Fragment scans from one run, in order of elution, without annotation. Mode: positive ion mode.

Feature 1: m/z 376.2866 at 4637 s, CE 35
{"peakList": [[123.030,13],[167.973,13],[182.994,30],[319.729,15],[332.412,13],[334.909,34],[341.201,100],[358.100,39],[359.048,89],[367.847,16]]}

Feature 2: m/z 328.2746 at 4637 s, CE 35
{"peakList": [[110.871,3],[213.211,4],[251.211,3],[252.160,5],[267.815,2],[286.305,3],[287.057,5],[292.274,3],[300.222,3],[310.293,100]]}

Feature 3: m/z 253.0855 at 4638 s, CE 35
{"peakList": [[122.996,6],[129.048,12],[150.925,100],[151.810,8],[174.871,7],[197.099,13],[210.950,6],[225.040,17],[235.069,23],[238.114,15]]}

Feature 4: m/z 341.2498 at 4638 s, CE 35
{"peakList": [[109.029,2],[121.052,3],[135.100,4],[147.014,2],[149.123,2],[231.165,2],[247.284,4],[299.178,2],[305.300,3],[323.212,100]]}

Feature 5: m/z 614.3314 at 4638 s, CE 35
{"peakList": [[367.190,23],[533.345,35],[538.075,31],[567.796,29],[568.568,25],[576.114,22],[585.929,31],[595.670,80],[596.565,100],[597.264,50]]}

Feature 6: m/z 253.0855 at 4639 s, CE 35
{"peakList": [[128.940,10],[151.057,100],[151.973,23],[195.161,6],[197.081,7],[225.130,12],[235.094,9],[236.073,11],[238.108,21],[239.234,7]]}

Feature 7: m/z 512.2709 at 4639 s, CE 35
{"peakList": [[339.409,12],[358.185,13],[445.482,14],[453.210,20],[465.965,23],[467.760,13],[468.663,23],[476.270,17],[494.274,100],[503.405,11]]}

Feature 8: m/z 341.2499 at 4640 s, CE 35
{"peakList": [[109.028,1],[121.056,2],[135.009,4],[146.966,2],[149.014,3],[161.108,2],[217.093,2],[245.279,1],[305.203,3],[323.227,100]]}

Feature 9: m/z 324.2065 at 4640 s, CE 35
{"peakList": [[212.142,3],[268.162,100],[306.281,1]]}

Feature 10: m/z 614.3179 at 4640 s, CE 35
{"peakList": [[219.263,20],[254.201,19],[325.400,36],[372.228,20],[425.222,34],[535.210,19],[573.275,24],[595.512,57],[596.329,100],[597.409,22]]}

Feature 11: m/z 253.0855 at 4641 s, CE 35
{"peakList": [[129.051,8],[150.991,100],[151.908,17],[183.227,5],[213.072,6],[225.255,8],[235.054,7],[236.217,6],[238.284,6],[239.145,5]]}

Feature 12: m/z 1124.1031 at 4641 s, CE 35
{"peakList": [[393.427,20],[726.486,20],[891.759,94],[892.380,12],[991.155,13],[1041.065,22],[1063.048,17],[1074.795,12],[1097.844,21],[1106.110,100]]}

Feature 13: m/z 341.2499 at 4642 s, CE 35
{"peakList": [[121.021,3],[135.117,5],[149.044,2],[217.183,2],[231.225,2],[245.203,2],[247.226,6],[299.093,2],[305.351,3],[323.248,100]]}

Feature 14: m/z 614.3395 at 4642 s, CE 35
{"peakList": [[397.254,16],[414.063,23],[539.306,17],[555.479,19],[563.171,22],[568.175,30],[595.248,67],[596.370,100],[597.527,20],[605.285,14]]}

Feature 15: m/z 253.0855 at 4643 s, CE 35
{"peakList": [[128.986,12],[150.999,100],[152.073,15],[197.129,10],[213.062,5],[225.132,12],[226.135,7],[235.124,9],[236.203,8],[238.126,25]]}

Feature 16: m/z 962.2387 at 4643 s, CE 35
{"peakList": [[692.422,40],[747.446,76],[863.898,43],[877.371,66],[898.612,75],[925.095,35],[938.095,100],[943.197,42],[943.890,67],[944.676,54]]}

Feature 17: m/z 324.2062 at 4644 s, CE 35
{"peakList": [[212.154,3],[268.148,100]]}

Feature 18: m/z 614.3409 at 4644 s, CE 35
{"peakList": [[345.317,23],[399.835,22],[496.400,20],[553.459,32],[568.031,52],[583.432,20],[592.284,36],[595.622,100],[596.490,78],[597.353,43]]}

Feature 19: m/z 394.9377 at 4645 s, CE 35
{"peakList": [[178.979,5],[267.259,3],[301.243,4],[319.339,3],[335.369,6],[337.267,3],[349.413,5],[352.341,4],[376.341,20],[377.338,100]]}

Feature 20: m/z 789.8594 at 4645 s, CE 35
{"peakList": [[543.496,56],[632.035,21],[717.311,31],[739.328,25],[740.302,22],[754.572,22],[762.230,28],[770.736,97],[771.488,68],[772.542,100]]}

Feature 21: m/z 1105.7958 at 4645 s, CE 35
{"peakList": [[505.556,56],[818.720,33],[931.645,44],[981.297,44],[1000.690,100],[1061.580,48],[1069.150,32],[1073.441,58],[1075.802,39],[1083.185,80]]}

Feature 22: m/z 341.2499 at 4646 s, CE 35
{"peakList": [[247.224,2],[307.303,4],[315.390,1],[325.330,100]]}

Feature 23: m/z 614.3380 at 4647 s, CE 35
{"peakList": [[307.262,28],[530.125,23],[533.485,30],[567.736,69],[573.308,41],[578.032,29],[582.469,46],[596.126,100],[596.785,40],[612.429,23]]}

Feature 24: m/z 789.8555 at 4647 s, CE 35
{"peakList": [[270.081,14],[475.165,23],[551.940,16],[662.875,23],[743.725,39],[753.582,15],[754.636,29],[771.558,100],[772.322,46],[772.930,37]]}

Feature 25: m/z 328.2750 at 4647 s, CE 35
{"peakList": [[143.005,3],[228.222,4],[249.312,4],[250.293,6],[252.011,3],[282.334,5],[287.082,4],[292.191,3],[300.232,3],[310.231,100]]}

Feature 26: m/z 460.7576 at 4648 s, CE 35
{"peakList": [[279.133,9],[363.121,10],[397.376,32],[414.305,43],[415.421,27],[419.203,60],[429.226,11],[442.194,48],[443.211,100],[448.026,17]]}

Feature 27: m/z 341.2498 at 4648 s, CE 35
{"peakList": [[307.152,3],[325.315,100]]}

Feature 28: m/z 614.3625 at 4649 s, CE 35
{"peakList": [[368.969,31],[462.513,39],[479.253,31],[495.274,36],[567.580,38],[568.705,36],[579.418,32],[595.245,100],[596.298,96],[605.526,41]]}

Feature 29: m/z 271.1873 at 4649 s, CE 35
{"peakList": [[123.085,6],[129.073,5],[142.947,9],[155.167,4],[157.119,7],[170.977,6],[174.880,5],[225.126,5],[230.024,4],[253.208,100]]}

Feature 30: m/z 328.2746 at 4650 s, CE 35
{"peakList": [[214.221,5],[228.115,3],[250.212,6],[251.240,3],[287.036,5],[292.144,4],[309.254,15],[310.274,100],[311.357,8],[319.299,3]]}

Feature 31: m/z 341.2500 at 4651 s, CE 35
{"peakList": [[247.225,2],[325.301,100],[334.203,1]]}

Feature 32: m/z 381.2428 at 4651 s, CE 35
{"peakList": [[265.122,2],[321.282,3],[325.143,2],[335.326,2],[337.307,3],[339.856,3],[363.248,100],[364.371,2],[371.211,2],[372.142,3]]}

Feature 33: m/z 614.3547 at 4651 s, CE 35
{"peakList": [[524.373,16],[531.230,19],[549.992,24],[575.388,18],[577.805,31],[581.448,40],[590.904,34],[595.675,52],[596.474,100],[597.203,18]]}

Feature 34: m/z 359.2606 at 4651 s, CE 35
{"peakList": [[106.024,2],[137.005,2],[202.123,2],[265.310,7],[313.215,6],[315.270,2],[323.131,8],[331.225,2],[341.311,100],[342.199,2]]}

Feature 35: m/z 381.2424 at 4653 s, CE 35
{"peakList": [[209.075,1],[293.162,3],[321.169,2],[323.281,1],[335.058,2],[339.179,2],[353.348,2],[363.295,100],[364.281,1],[371.424,3]]}

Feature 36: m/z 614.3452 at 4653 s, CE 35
{"peakList": [[464.919,13],[533.388,16],[554.385,16],[559.105,15],[571.683,15],[583.573,31],[595.479,14],[596.449,100],[605.080,40],[605.909,21]]}

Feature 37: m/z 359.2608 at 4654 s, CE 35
{"peakList": [[150.931,3],[202.014,2],[247.223,2],[251.213,6],[263.101,2],[265.268,7],[315.034,6],[323.330,8],[327.713,2],[341.366,100]]}

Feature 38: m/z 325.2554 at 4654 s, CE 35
{"peakList": [[142.943,4],[155.058,3],[173.226,2],[185.216,3],[210.960,2],[213.064,3],[225.160,3],[268.193,26],[269.283,100],[307.255,36]]}

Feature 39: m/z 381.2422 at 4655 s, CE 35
{"peakList": [[233.160,1],[237.142,1],[321.356,2],[323.256,2],[325.258,1],[335.317,2],[344.843,2],[352.375,1],[363.273,100],[364.356,2]]}

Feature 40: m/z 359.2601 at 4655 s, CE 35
{"peakList": [[120.931,2],[149.029,2],[202.242,6],[298.373,3],[312.897,7],[315.363,4],[323.388,6],[330.859,4],[332.871,2],[341.382,100]]}

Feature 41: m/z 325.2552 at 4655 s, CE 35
{"peakList": [[95.078,4],[108.995,3],[149.083,3],[171.091,3],[211.159,3],[213.088,5],[247.219,12],[268.146,33],[269.237,100],[307.313,37]]}

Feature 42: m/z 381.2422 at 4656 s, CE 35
{"peakList": [[211.168,3],[255.124,5],[303.987,3],[323.180,5],[325.123,6],[337.167,6],[341.940,12],[354.728,6],[365.425,100],[374.262,3]]}

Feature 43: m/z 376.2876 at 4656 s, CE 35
{"peakList": [[278.181,14],[280.334,17],[302.350,18],[315.873,14],[318.191,15],[330.216,15],[335.198,15],[341.400,22],[358.325,95],[359.292,100]]}

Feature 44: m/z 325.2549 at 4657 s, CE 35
{"peakList": [[108.992,3],[157.021,3],[171.128,3],[183.088,3],[213.153,3],[247.278,12],[267.153,3],[268.220,32],[269.164,100],[307.275,39]]}

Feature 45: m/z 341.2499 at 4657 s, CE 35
{"peakList": [[108.969,5],[121.109,4],[135.056,3],[149.062,4],[203.113,4],[247.258,9],[248.261,4],[300.686,4],[323.311,76],[324.275,100]]}

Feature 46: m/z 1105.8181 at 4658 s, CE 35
{"peakList": [[855.377,100],[931.723,14],[1005.188,15],[1071.267,51],[1087.719,66],[1088.845,16]]}

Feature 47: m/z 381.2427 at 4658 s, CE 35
{"peakList": [[239.176,4],[251.184,4],[253.169,3],[267.143,3],[309.353,3],[319.660,3],[325.249,5],[341.953,15],[347.132,3],[365.351,100]]}

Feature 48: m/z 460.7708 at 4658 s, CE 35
{"peakList": [[328.149,23],[397.374,100],[398.270,24],[414.416,83],[415.222,30],[416.257,26],[419.120,27],[442.160,99],[443.463,91],[451.398,47]]}

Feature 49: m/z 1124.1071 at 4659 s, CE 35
{"peakList": [[599.793,24],[679.071,18],[680.193,33],[890.995,81],[952.366,54],[991.308,45],[992.385,23],[1078.616,19],[1079.867,39],[1081.836,100]]}

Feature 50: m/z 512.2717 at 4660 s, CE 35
{"peakList": [[352.379,24],[439.767,22],[466.154,36],[475.417,62],[477.359,20],[480.196,40],[493.713,49],[494.456,100],[497.709,27],[502.878,34]]}

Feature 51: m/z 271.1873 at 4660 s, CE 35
{"peakList": [[109.034,5],[129.042,8],[143.041,5],[147.081,7],[171.008,11],[193.132,7],[229.858,10],[235.027,7],[243.196,4],[253.254,100]]}

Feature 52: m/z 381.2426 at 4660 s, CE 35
{"peakList": [[193.042,2],[283.265,3],[293.073,2],[295.218,4],[313.266,3],[325.277,5],[337.131,2],[364.284,12],[365.302,100],[367.072,2]]}

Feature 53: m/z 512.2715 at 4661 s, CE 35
{"peakList": [[409.205,20],[412.455,19],[423.286,35],[450.548,62],[452.404,23],[471.099,59],[489.338,22],[493.307,100],[494.191,77],[495.297,30]]}

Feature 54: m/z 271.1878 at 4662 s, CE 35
{"peakList": [[76.928,4],[109.073,4],[142.969,4],[147.060,5],[157.135,9],[171.038,12],[193.108,14],[229.192,5],[230.029,8],[253.099,100]]}

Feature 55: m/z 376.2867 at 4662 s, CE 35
{"peakList": [[234.968,12],[302.274,28],[313.246,24],[330.104,10],[341.346,35],[344.926,10],[348.237,10],[355.395,13],[358.098,100],[359.060,59]]}

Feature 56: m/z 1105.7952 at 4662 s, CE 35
{"peakList": [[551.641,38],[639.620,100],[696.512,74],[880.104,26],[913.782,48],[1005.771,20],[1058.490,30],[1066.644,21],[1087.152,12],[1090.331,43]]}

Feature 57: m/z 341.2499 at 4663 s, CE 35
{"peakList": [[109.090,2],[121.031,3],[135.044,4],[146.983,2],[149.131,2],[217.230,2],[231.188,2],[247.254,6],[305.303,2],[323.250,100]]}

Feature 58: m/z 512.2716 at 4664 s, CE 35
{"peakList": [[452.281,14],[454.414,13],[459.670,16],[466.447,25],[471.021,17],[476.169,17],[485.800,18],[493.596,21],[494.441,100],[495.384,22]]}

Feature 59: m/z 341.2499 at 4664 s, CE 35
{"peakList": [[109.065,3],[121.040,5],[147.089,3],[161.003,3],[245.229,3],[301.144,2],[305.300,4],[306.350,3],[323.304,97],[324.348,100]]}

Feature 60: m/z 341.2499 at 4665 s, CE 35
{"peakList": [[109.052,3],[121.108,3],[135.100,4],[146.994,2],[149.041,2],[173.082,2],[231.170,2],[247.233,5],[305.282,3],[323.337,100]]}

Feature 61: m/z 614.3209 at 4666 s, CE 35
{"peakList": [[309.011,11],[395.449,13],[416.450,12],[554.540,18],[568.078,26],[583.209,13],[595.843,100],[596.901,18],[602.354,11],[605.229,15]]}

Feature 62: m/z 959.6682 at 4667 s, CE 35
{"peakList": [[754.234,45],[806.084,96],[817.880,46],[823.127,67],[832.729,71],[905.207,96],[913.027,79],[928.155,56],[941.326,100],[951.477,57]]}

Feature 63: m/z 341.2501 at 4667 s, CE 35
{"peakList": [[109.086,2],[120.987,3],[135.012,4],[149.113,2],[175.092,2],[217.238,2],[231.195,2],[247.268,5],[305.220,2],[323.261,100]]}

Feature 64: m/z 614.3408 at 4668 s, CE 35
{"peakList": [[335.379,24],[514.393,29],[567.596,52],[568.984,52],[570.526,50],[571.816,22],[572.749,31],[595.707,100],[596.537,30],[597.416,40]]}

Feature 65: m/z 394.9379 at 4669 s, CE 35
{"peakList": [[297.157,3],[297.786,4],[301.209,3],[321.203,4],[337.367,9],[348.368,6],[349.341,6],[365.789,3],[367.312,4],[377.376,100]]}

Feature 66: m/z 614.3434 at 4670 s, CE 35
{"peakList": [[551.133,18],[555.592,16],[563.648,17],[573.623,17],[577.547,23],[591.047,31],[595.932,100],[596.658,28],[597.258,29],[604.901,13]]}

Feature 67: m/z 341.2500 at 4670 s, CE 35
{"peakList": [[109.144,4],[121.087,4],[135.117,7],[149.150,3],[161.151,3],[247.294,7],[248.253,5],[306.212,3],[323.276,90],[324.280,100]]}

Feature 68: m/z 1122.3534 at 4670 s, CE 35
{"peakList": [[666.335,9],[745.665,6],[766.345,11],[777.950,13],[778.849,16],[878.065,64],[890.060,53],[990.177,100],[991.199,28],[1104.346,10]]}

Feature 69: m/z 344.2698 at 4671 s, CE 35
{"peakList": [[247.269,1],[273.116,1],[280.721,1],[295.263,2],[300.159,2],[302.775,1],[308.372,3],[325.389,46],[326.297,100],[335.379,4]]}

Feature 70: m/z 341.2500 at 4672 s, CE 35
{"peakList": [[122.963,1],[247.231,1],[307.296,5],[325.304,100]]}

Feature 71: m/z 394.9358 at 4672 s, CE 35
{"peakList": [[255.076,2],[301.259,4],[309.367,3],[336.380,4],[337.270,5],[348.322,3],[351.179,2],[359.435,5],[373.323,2],[377.341,100]]}

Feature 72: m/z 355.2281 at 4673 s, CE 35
{"peakList": [[225.232,3],[255.178,2],[261.090,4],[267.015,7],[313.316,11],[313.931,25],[319.270,3],[331.198,5],[331.926,6],[337.255,100]]}

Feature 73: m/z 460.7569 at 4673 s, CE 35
{"peakList": [[372.352,11],[397.295,70],[404.295,11],[414.064,14],[416.262,18],[419.078,23],[425.170,16],[442.266,76],[443.234,100],[446.861,15]]}

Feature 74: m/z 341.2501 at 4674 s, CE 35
{"peakList": [[247.197,2],[307.293,3],[314.371,4],[325.182,100]]}

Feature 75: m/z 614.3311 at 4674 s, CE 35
{"peakList": [[395.383,36],[539.316,49],[556.623,33],[567.361,45],[568.134,31],[592.020,33],[595.558,60],[596.346,100],[597.395,31],[604.607,29]]}

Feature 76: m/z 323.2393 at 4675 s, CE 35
{"peakList": [[169.066,18],[197.165,16],[223.224,16],[245.201,32],[247.291,38],[265.213,24],[267.156,15],[287.162,15],[305.300,100],[314.136,20]]}

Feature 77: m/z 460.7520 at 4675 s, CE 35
{"peakList": [[207.254,22],[312.309,28],[355.299,16],[397.387,100],[398.370,23],[404.408,22],[415.175,25],[425.138,29],[442.213,86],[443.257,33]]}

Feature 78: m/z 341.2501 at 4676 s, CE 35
{"peakList": [[247.259,2],[307.340,4],[314.360,3],[324.260,7],[325.291,100]]}

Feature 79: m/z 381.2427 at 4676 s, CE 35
{"peakList": [[195.208,1],[233.091,1],[251.256,2],[293.307,2],[321.235,2],[323.223,1],[335.165,2],[339.964,2],[344.957,2],[363.290,100]]}

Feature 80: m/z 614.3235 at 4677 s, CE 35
{"peakList": [[227.041,32],[321.310,31],[375.181,27],[437.507,30],[554.297,28],[568.143,70],[594.313,28],[595.361,56],[596.247,100],[597.248,35]]}

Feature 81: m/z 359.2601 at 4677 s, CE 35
{"peakList": [[106.144,3],[247.303,4],[251.300,12],[264.731,2],[312.329,3],[313.232,2],[317.772,3],[323.302,10],[341.328,100],[342.389,2]]}

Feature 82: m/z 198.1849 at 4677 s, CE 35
{"peakList": [[69.028,44],[81.017,48],[83.033,100],[93.034,50],[95.064,61],[96.960,99],[107.029,58],[110.986,38],[114.023,38],[120.968,67]]}

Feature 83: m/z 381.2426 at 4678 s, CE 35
{"peakList": [[253.297,2],[267.222,1],[321.207,2],[323.372,2],[335.273,2],[336.821,1],[345.184,1],[352.810,1],[363.246,100],[372.150,3]]}

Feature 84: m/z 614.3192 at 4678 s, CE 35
{"peakList": [[441.368,30],[512.537,40],[560.456,41],[568.114,30],[577.901,41],[582.464,44],[595.592,100],[596.592,62],[599.125,38],[605.662,35]]}

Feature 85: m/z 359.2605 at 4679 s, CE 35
{"peakList": [[202.197,2],[233.237,3],[246.259,3],[247.304,3],[251.191,9],[265.315,2],[312.801,2],[323.234,5],[341.291,100],[349.780,3]]}

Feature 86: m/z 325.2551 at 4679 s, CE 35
{"peakList": [[108.967,3],[165.098,3],[169.074,3],[171.048,4],[211.064,3],[213.187,5],[247.244,11],[268.283,33],[269.194,100],[307.196,34]]}

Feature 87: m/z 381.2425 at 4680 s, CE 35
{"peakList": [[211.107,1],[281.063,1],[293.258,1],[321.315,2],[323.356,1],[335.395,2],[339.987,3],[360.355,2],[363.286,100],[371.892,1]]}

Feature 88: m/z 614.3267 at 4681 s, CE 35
{"peakList": [[249.215,15],[526.812,20],[534.341,16],[540.819,24],[568.444,36],[579.381,18],[595.555,100],[596.756,99],[603.148,15],[605.149,20]]}

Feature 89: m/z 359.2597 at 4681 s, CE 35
{"peakList": [[121.068,2],[202.186,2],[247.264,2],[255.054,2],[265.257,3],[296.292,4],[318.057,2],[323.324,8],[328.139,2],[341.340,100]]}

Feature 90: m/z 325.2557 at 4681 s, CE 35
{"peakList": [[109.055,5],[123.102,4],[185.078,4],[211.187,3],[213.177,4],[247.293,12],[268.227,31],[269.174,100],[279.227,3],[307.276,41]]}

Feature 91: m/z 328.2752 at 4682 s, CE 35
{"peakList": [[142.994,4],[214.059,6],[228.253,5],[249.082,6],[250.204,8],[283.168,6],[292.097,4],[309.720,48],[310.368,100],[311.274,4]]}

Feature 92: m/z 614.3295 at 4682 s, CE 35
{"peakList": [[226.208,17],[395.248,19],[442.442,19],[568.058,33],[577.863,19],[579.282,16],[590.930,26],[592.155,20],[595.490,42],[596.364,100]]}

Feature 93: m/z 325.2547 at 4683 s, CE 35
{"peakList": [[109.065,4],[157.143,3],[169.154,3],[171.081,3],[183.048,3],[211.102,3],[247.278,11],[268.191,26],[269.134,100],[307.199,30]]}

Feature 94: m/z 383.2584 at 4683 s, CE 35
{"peakList": [[295.152,5],[307.314,3],[325.217,4],[341.264,5],[341.902,15],[347.300,3],[355.349,4],[364.376,12],[365.368,100],[367.368,3]]}

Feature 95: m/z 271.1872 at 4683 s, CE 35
{"peakList": [[76.992,6],[97.109,6],[129.070,11],[143.049,6],[157.110,9],[165.041,10],[171.190,6],[211.196,6],[230.082,15],[253.144,100]]}

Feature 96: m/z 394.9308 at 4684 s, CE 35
{"peakList": [[227.131,3],[307.229,4],[337.338,8],[341.089,3],[348.263,6],[349.399,4],[371.452,3],[372.136,5],[377.302,100],[380.226,3]]}

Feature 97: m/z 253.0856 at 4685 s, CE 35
{"peakList": [[129.050,13],[151.060,100],[171.106,7],[175.056,5],[197.235,14],[211.196,5],[225.190,23],[235.130,27],[237.879,19],[239.109,7]]}

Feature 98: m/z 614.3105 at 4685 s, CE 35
{"peakList": [[440.173,32],[459.364,24],[514.547,33],[534.543,20],[568.199,20],[569.358,26],[589.984,18],[595.465,72],[596.210,100],[597.180,80]]}

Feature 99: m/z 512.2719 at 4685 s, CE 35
{"peakList": [[395.054,29],[418.420,25],[451.412,36],[466.268,45],[472.200,73],[474.733,70],[491.541,42],[493.703,45],[495.543,65],[503.240,100]]}

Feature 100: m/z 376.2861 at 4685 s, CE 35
{"peakList": [[280.121,13],[319.036,19],[320.106,13],[334.886,20],[340.352,33],[341.345,77],[355.409,34],[358.242,100],[359.086,72],[366.989,17]]}

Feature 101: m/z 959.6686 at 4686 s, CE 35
{"peakList": [[586.700,22],[689.224,29],[899.646,48],[905.069,67],[914.132,19],[928.539,39],[937.346,46],[940.943,100],[941.943,56],[951.165,39]]}

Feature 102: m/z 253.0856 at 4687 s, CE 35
{"peakList": [[129.017,9],[151.076,100],[152.135,9],[175.106,4],[182.831,5],[197.045,10],[225.191,16],[232.063,10],[235.235,19],[238.026,16]]}

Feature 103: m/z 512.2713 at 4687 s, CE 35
{"peakList": [[377.061,27],[390.459,16],[423.461,24],[470.942,22],[476.083,24],[485.421,19],[488.777,16],[493.433,22],[494.257,100],[495.215,21]]}

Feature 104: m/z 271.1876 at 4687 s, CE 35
{"peakList": [[137.122,10],[143.032,11],[146.995,8],[157.151,5],[171.086,7],[182.983,6],[193.149,7],[197.111,7],[230.126,13],[253.172,100]]}

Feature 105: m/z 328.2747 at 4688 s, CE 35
{"peakList": [[111.005,3],[129.076,3],[214.124,3],[250.193,5],[282.291,7],[286.938,7],[292.118,4],[309.361,17],[310.300,100],[311.252,6]]}

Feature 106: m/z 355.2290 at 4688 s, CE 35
{"peakList": [[171.096,2],[261.325,3],[267.136,9],[313.230,4],[313.858,38],[319.350,2],[331.187,5],[331.853,8],[337.346,100],[338.296,4]]}

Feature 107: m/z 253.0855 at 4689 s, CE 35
{"peakList": [[128.912,10],[150.975,100],[166.856,5],[175.055,5],[185.069,9],[197.091,7],[207.092,5],[225.147,12],[235.151,16],[238.128,21]]}

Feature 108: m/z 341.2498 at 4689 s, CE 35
{"peakList": [[109.131,2],[121.023,4],[135.004,4],[161.074,2],[175.161,2],[217.200,2],[231.169,2],[245.176,2],[247.286,6],[323.269,100]]}

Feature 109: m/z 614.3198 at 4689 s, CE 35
{"peakList": [[356.375,22],[514.528,22],[539.450,21],[552.703,22],[554.645,27],[567.865,34],[590.753,35],[595.601,100],[596.463,97],[597.447,23]]}

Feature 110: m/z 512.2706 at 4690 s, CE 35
{"peakList": [[358.852,46],[395.276,65],[413.460,65],[466.209,69],[470.471,41],[471.489,67],[476.451,45],[494.369,100],[495.081,44],[498.076,60]]}

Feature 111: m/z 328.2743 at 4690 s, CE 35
{"peakList": [[214.240,3],[227.230,3],[228.161,5],[250.189,4],[282.240,9],[286.874,6],[300.260,4],[309.235,12],[310.279,100],[311.303,3]]}

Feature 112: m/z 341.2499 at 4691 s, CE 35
{"peakList": [[109.085,2],[121.037,5],[135.095,4],[147.042,2],[148.997,2],[161.110,2],[231.181,2],[247.307,5],[305.197,2],[323.236,100]]}

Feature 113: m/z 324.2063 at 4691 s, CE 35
{"peakList": [[212.051,2],[268.119,100],[306.268,1]]}

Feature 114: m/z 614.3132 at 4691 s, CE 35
{"peakList": [[509.538,28],[514.433,22],[554.358,31],[567.894,23],[578.408,22],[582.627,29],[595.294,38],[596.024,100],[597.432,45],[599.661,22]]}

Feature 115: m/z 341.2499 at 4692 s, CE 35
{"peakList": [[109.090,3],[121.074,5],[135.086,5],[146.856,3],[161.095,4],[217.135,3],[285.348,3],[300.219,3],[323.303,79],[324.270,100]]}

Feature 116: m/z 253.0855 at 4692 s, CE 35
{"peakList": [[128.959,17],[150.983,100],[152.059,14],[197.217,8],[210.858,5],[225.241,8],[226.088,6],[235.217,13],[236.193,8],[238.221,16]]}

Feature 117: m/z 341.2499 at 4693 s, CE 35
{"peakList": [[109.032,2],[121.091,3],[135.036,4],[147.059,2],[149.084,3],[161.018,3],[231.165,2],[245.186,2],[305.324,2],[323.275,100]]}

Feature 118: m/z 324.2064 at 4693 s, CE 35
{"peakList": [[212.072,3],[268.117,100],[306.262,1]]}

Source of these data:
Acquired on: LTQ-FT (Thermo Fisher Scientific)
Sample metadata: a blank or control run
Study: LC-MS analysis of parsley
